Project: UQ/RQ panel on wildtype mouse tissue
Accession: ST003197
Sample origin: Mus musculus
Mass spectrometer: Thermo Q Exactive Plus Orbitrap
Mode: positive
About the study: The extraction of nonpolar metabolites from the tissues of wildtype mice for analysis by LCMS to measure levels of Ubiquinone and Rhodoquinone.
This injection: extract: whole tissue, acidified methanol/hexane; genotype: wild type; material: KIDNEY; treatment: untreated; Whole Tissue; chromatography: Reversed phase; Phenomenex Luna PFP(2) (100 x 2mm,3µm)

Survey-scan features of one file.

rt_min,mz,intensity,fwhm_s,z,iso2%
6.00,772.513,3.4e4,46,-,-
6.00,787.625,3.1e4,10,-,-
6.00,686.543,2.7e4,55,1,-
6.00,686.415,2.4e4,10,-,-
6.00,744.573,2.3e4,39,-,-
6.00,689.524,1.9e4,42,-,-
6.01,785.615,2.4e4,4,-,-
6.01,790.546,1.7e4,11,-,-
6.02,842.690,2.8e4,7,-,-
6.02,786.624,2.2e4,10,-,-
6.02,772.659,2.2e4,11,1,-
6.02,930.718,1.9e4,5,-,-
6.02,843.712,1.7e4,12,-,-
6.03,771.645,4.3e4,12,1,17
6.03,940.751,3.5e4,18,-,-
6.04,836.738,2.7e4,7,-,-
6.05,937.722,5.3e4,29,1,-
6.05,841.686,5.2e4,9,-,-
6.05,941.733,5.0e4,6,-,-
6.05,920.701,4.5e4,5,-,-
6.05,868.689,3.7e4,11,-,-
6.05,862.756,2.8e4,9,-,-
6.05,760.597,2.2e4,14,-,-
6.05,956.732,2.2e4,2,1,-
6.05,811.697,2.1e4,6,-,-
6.05,961.668,2.0e4,4,-,-
6.05,656.523,1.8e4,58,-,-
6.05,888.746,1.7e4,9,-,-
6.06,894.702,4.2e4,9,-,-
6.06,611.617,1.9e4,8,-,-
6.06,713.445,1.8e4,59,-,-
6.07,930.735,2.7e4,3,-,-
6.07,931.675,2.5e4,9,-,-
6.08,914.740,4.3e4,23,-,-
6.08,946.849,3.1e4,5,1,-
6.08,987.701,2.6e4,11,-,-
6.08,946.711,2.5e4,12,-,-
6.08,947.848,2.0e4,6,-,-
6.08,967.707,1.9e4,9,-,-
6.08,796.540,1.7e4,14,-,-
6.09,918.837,6.0e4,6,1,-
6.09,985.695,3.4e4,15,-,-
6.10,995.739,4.9e4,8,1,-
6.11,979.773,6.5e4,7,1,-
6.11,974.823,6.1e4,7,1,-
6.11,893.816,5.9e4,7,1,-
6.11,916.813,4.0e4,4,-,-
6.11,665.588,1.8e4,17,-,-
6.12,714.598,2.1e4,8,-,-
6.13,710.519,4.2e4,16,-,-
6.13,684.511,3.2e4,8,-,-
6.13,840.692,2.5e4,7,-,-
6.13,841.701,2.5e4,4,-,-
6.14,788.622,1.9e4,7,-,-
6.15,907.670,5.5e4,31,-,-
6.15,853.667,3.9e4,6,-,-
6.15,684.504,2.6e4,8,-,-
6.15,886.801,2.6e4,4,-,-
6.15,855.658,2.4e4,3,-,-
6.15,854.699,1.8e4,6,-,-
6.16,832.754,4.0e4,6,1,32
6.16,886.775,3.3e4,4,-,-
6.16,667.611,3.0e4,16,-,-
6.16,642.499,2.4e4,9,-,-
6.16,686.424,2.3e4,7,-,-
6.16,839.647,2.0e4,5,-,-
6.16,786.634,1.9e4,4,-,-
6.17,611.589,3.9e4,40,-,-
6.17,811.685,2.2e4,8,-,-
6.18,881.689,5.1e4,7,-,-
6.18,806.724,2.0e4,5,1,-
6.19,865.677,5.1e4,4,-,-
6.19,946.696,3.7e4,3,-,-
6.19,883.678,3.6e4,7,-,-
6.19,931.689,3.3e4,7,-,-
6.19,626.581,2.9e4,15,1,-
6.19,908.676,2.6e4,10,-,-
6.19,942.724,2.4e4,10,-,-
6.19,827.643,2.3e4,7,-,-
6.19,642.609,2.2e4,9,-,-
6.19,624.602,1.9e4,10,-,-
6.20,935.705,4.6e4,6,-,-
6.20,951.827,4.4e4,17,-,-
6.20,670.624,2.5e4,6,-,-
6.20,986.698,2.5e4,25,1,-
6.20,639.592,2.0e4,3,-,-
6.20,768.549,1.9e4,10,-,-
6.21,692.616,2.1e4,17,-,-
6.21,796.521,2.1e4,9,-,-
6.22,947.696,2.3e4,6,-,-
6.22,664.615,2.1e4,5,-,-
6.22,608.604,1.8e4,22,-,-
6.22,746.557,1.8e4,25,-,-
6.23,806.572,1.9e4,23,-,-
6.24,939.755,5.0e4,5,-,-
6.24,654.609,4.1e4,39,1,-
6.24,910.687,3.4e4,8,-,-
6.24,765.530,2.1e4,9,-,-
6.24,987.694,2.1e4,3,-,-
6.24,623.505,1.8e4,13,1,-
